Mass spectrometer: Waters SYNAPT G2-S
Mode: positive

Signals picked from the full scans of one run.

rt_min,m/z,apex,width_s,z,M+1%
9.32,189.134,1.1e3,16,-,-
9.32,292.158,8.6e2,15,1,33
9.34,210.112,1.7e3,25,-,-
9.34,273.144,8.6e2,15,-,-
9.34,206.044,8.5e2,18,-,-
9.34,310.140,7.3e2,21,-,-
9.34,758.219,5.5e2,18,-,-
9.34,684.200,4.4e2,16,-,-
9.36,227.110,1.1e3,10,-,-
9.36,138.055,9.1e2,37,-,-
9.36,256.117,8.2e2,24,-,-
9.38,126.055,2.5e3,40,1,11
9.38,156.065,1.3e3,28,-,-
9.38,284.331,1.0e3,42,-,-
9.38,283.140,9.9e2,5,-,-
9.38,335.156,6.7e2,9,-,-
9.38,276.155,6.3e2,13,-,-
9.38,300.094,5.0e2,10,-,-
9.38,284.121,5.0e2,7,-,-
9.39,313.139,7.6e2,25,-,-
9.39,636.814,4.3e2,9,2,68
9.39,123.055,4.3e2,8,-,-
9.41,205.118,1.5e3,17,-,-
9.41,223.144,1.4e3,8,-,-
9.41,283.129,7.1e2,15,-,-
9.41,197.140,6.5e2,8,-,-
9.41,334.339,6.3e2,6,-,-
9.41,248.138,5.3e2,12,-,-
9.44,507.059,2.2e3,8,-,-
9.44,394.072,2.1e3,5,1,16
9.44,199.107,1.3e3,9,-,-
9.44,289.150,1.3e3,15,1,15
9.44,170.081,1.1e3,27,-,-
9.44,147.113,1.0e3,14,-,-
9.44,245.113,9.2e2,8,-,-
9.44,616.257,6.2e2,8,1,35
9.44,492.086,5.8e2,6,-,-
9.44,244.129,5.7e2,10,-,-
9.46,130.050,6.0e2,10,-,-
9.46,241.081,4.8e2,6,-,-
9.46,616.251,4.7e2,9,1,47
9.46,354.168,4.3e2,4,-,-
9.47,192.049,6.4e2,3,-,-
9.47,136.931,5.3e2,9,-,-
9.47,389.168,4.3e2,6,-,-
9.47,128.035,4.3e2,4,-,-
9.49,398.962,1.8e3,3,-,-
9.49,328.956,1.1e3,5,-,-
9.49,382.983,8.2e2,3,-,-
9.49,416.971,7.7e2,4,-,-
9.49,168.981,7.4e2,8,-,-
9.49,291.012,4.5e2,11,-,-
9.51,441.980,2.5e3,4,2,30
9.51,326.994,2.2e3,5,-,-
9.51,361.007,1.8e3,6,-,-
9.51,318.997,1.3e3,5,-,-
9.51,452.964,1.1e3,4,-,-
9.51,386.986,1.1e3,6,-,-
9.51,750.955,1.0e3,4,-,-
9.51,656.971,5.6e2,5,-,-
9.52,317.017,2.6e3,6,-,-
9.52,548.978,2.1e3,4,2,39
9.52,734.977,1.8e3,6,1,43
9.52,124.991,1.4e3,8,-,-
9.52,337.979,1.2e3,4,-,-
9.52,542.953,8.0e2,7,-,-
9.52,655.973,8.0e2,4,1,59
9.52,342.996,7.0e2,7,-,-
9.52,299.006,6.3e2,5,-,-
9.52,129.019,5.2e2,19,-,-
9.52,438.982,5.0e2,12,-,-
9.52,752.489,4.8e2,7,-,-
9.54,540.989,2.4e3,6,2,67
9.54,291.002,8.7e2,8,-,-
9.54,445.476,6.7e2,7,-,-
9.54,400.994,5.9e2,11,-,-
9.54,744.002,5.8e2,6,2,134
9.54,674.950,5.2e2,6,-,-
9.54,426.975,4.3e2,17,-,-
9.56,329.990,2.0e3,7,2,49
9.56,599.056,1.0e3,14,1,31
9.56,330.990,9.7e2,9,2,35
9.56,427.505,6.7e2,8,-,-
9.56,551.974,6.3e2,6,2,69
9.58,195.050,2.2e3,20,1,21
9.58,639.999,2.0e3,8,2,105
9.58,273.045,1.6e3,20,-,-
9.58,419.112,1.4e3,6,1,33
9.58,843.509,8.6e2,5,2,137
9.58,274.042,8.6e2,30,-,-
9.58,630.012,8.4e2,5,2,64
9.58,721.005,7.9e2,15,-,-
9.58,743.991,7.2e2,7,2,107
9.58,754.983,6.4e2,5,2,85
9.58,689.488,5.6e2,6,2,114
9.58,573.998,4.9e2,7,-,-
9.58,843.003,4.8e2,7,-,-
9.58,139.003,4.5e2,10,-,-
9.58,653.987,4.5e2,9,-,-
9.59,322.001,2.3e3,10,2,63
9.59,658.972,2.2e3,7,1,59
9.59,728.022,1.9e3,5,2,95
9.59,739.008,1.9e3,5,2,104
9.59,283.029,1.7e3,18,1,24
9.59,437.986,1.7e3,7,2,61
9.59,645.993,1.6e3,5,1,40
9.59,736.013,1.5e3,6,2,86
9.59,323.002,1.5e3,8,2,39
9.59,544.984,1.5e3,6,2,53
9.59,213.036,1.4e3,8,-,-
9.59,835.519,1.3e3,3,-,-
9.59,746.997,1.3e3,7,2,99
9.59,489.028,1.2e3,3,-,-
9.59,543.984,1.2e3,5,2,88
9.59,303.019,1.1e3,14,-,-
9.59,650.983,1.0e3,7,2,124
9.59,148.024,9.8e2,29,-,-
9.59,339.004,9.0e2,9,-,-
9.59,477.986,7.1e2,8,-,-
9.59,749.994,7.1e2,6,-,-
9.59,641.494,7.0e2,11,1,50
9.59,621.526,7.0e2,5,-,-
9.59,692.983,6.8e2,4,-,-
9.59,221.029,6.4e2,8,-,-
9.59,758.982,6.3e2,5,1,46
9.59,629.013,6.0e2,13,2,94
9.59,744.998,5.8e2,6,-,-
9.59,681.057,5.7e2,6,-,-
9.59,167.055,5.5e2,14,-,-
9.59,546.982,5.1e2,11,-,-
9.59,837.521,4.8e2,13,-,-
9.59,622.524,4.7e2,11,-,-
9.59,111.010,4.4e2,12,-,-
9.61,430.499,2.5e3,5,1,26
9.61,327.019,2.2e3,15,-,-
9.61,109.013,1.7e3,24,-,-
9.61,644.494,1.6e3,5,1,40
9.61,323.000,1.3e3,8,2,44
9.61,643.493,1.2e3,5,-,-
9.61,641.501,1.0e3,6,2,109
9.61,680.997,9.2e2,5,2,103
9.61,211.044,8.6e2,9,-,-
9.61,846.506,8.1e2,4,2,111
9.61,478.486,7.6e2,7,2,88
9.61,171.025,6.9e2,9,-,-
9.61,265.019,6.8e2,18,-,-
9.61,212.041,6.7e2,28,-,-
9.61,848.006,6.3e2,4,-,-
9.61,167.031,6.0e2,13,-,-
9.61,585.984,5.9e2,6,-,-
9.61,659.984,5.9e2,15,-,-
9.61,352.998,5.7e2,14,-,-
9.61,432.996,5.4e2,7,-,-
9.61,547.979,5.0e2,5,-,-
9.61,195.026,4.9e2,12,-,-
9.61,654.979,4.8e2,8,-,-
9.61,787.997,4.8e2,19,-,-
9.61,691.980,4.4e2,5,-,-
9.63,719.001,1.6e3,25,1,53
9.63,505.006,9.5e2,19,-,-
9.63,839.016,9.0e2,9,1,27
9.63,125.008,8.1e2,26,-,-
9.63,258.028,7.6e2,28,-,-
9.63,298.991,7.4e2,6,-,-
9.63,734.980,7.2e2,8,-,-
9.63,742.967,7.1e2,25,-,-
9.63,241.017,5.4e2,10,-,-
9.64,740.963,8.6e2,5,-,-
9.64,688.984,5.0e2,12,-,-
9.66,636.814,4.4e2,7,-,-
9.71,328.020,5.3e2,20,-,-
9.71,197.029,4.4e2,23,-,-
9.72,682.999,6.7e2,9,-,-
9.72,152.037,6.5e2,23,-,-
9.72,463.066,6.2e2,23,-,-
9.72,185.041,6.1e2,32,-,-
9.72,143.038,4.6e2,31,-,-
9.74,739.011,7.1e2,14,-,-
9.76,168.050,6.1e2,7,-,-
9.78,172.015,1.4e3,21,-,-
9.78,278.027,6.0e2,16,-,-
9.78,789.994,4.6e2,8,-,-
9.78,585.487,4.4e2,21,-,-
9.79,644.493,8.5e2,12,1,28
9.79,151.042,6.1e2,29,-,-
9.79,186.032,6.0e2,7,-,-
9.79,693.484,5.9e2,9,2,59
9.79,278.024,4.9e2,18,-,-
9.79,149.025,4.4e2,11,-,-
9.81,536.496,1.4e3,15,-,-
9.81,742.975,1.0e3,7,-,-
9.81,140.056,9.9e2,26,-,-
9.81,446.982,8.0e2,21,-,-
9.81,505.125,7.8e2,5,-,-
9.81,643.493,7.8e2,13,1,41
9.81,133.097,5.6e2,9,-,-
9.81,478.488,5.2e2,11,-,-
9.83,195.029,1.2e3,28,-,-
9.83,171.031,9.4e2,14,-,-
9.83,347.092,8.7e2,13,-,-
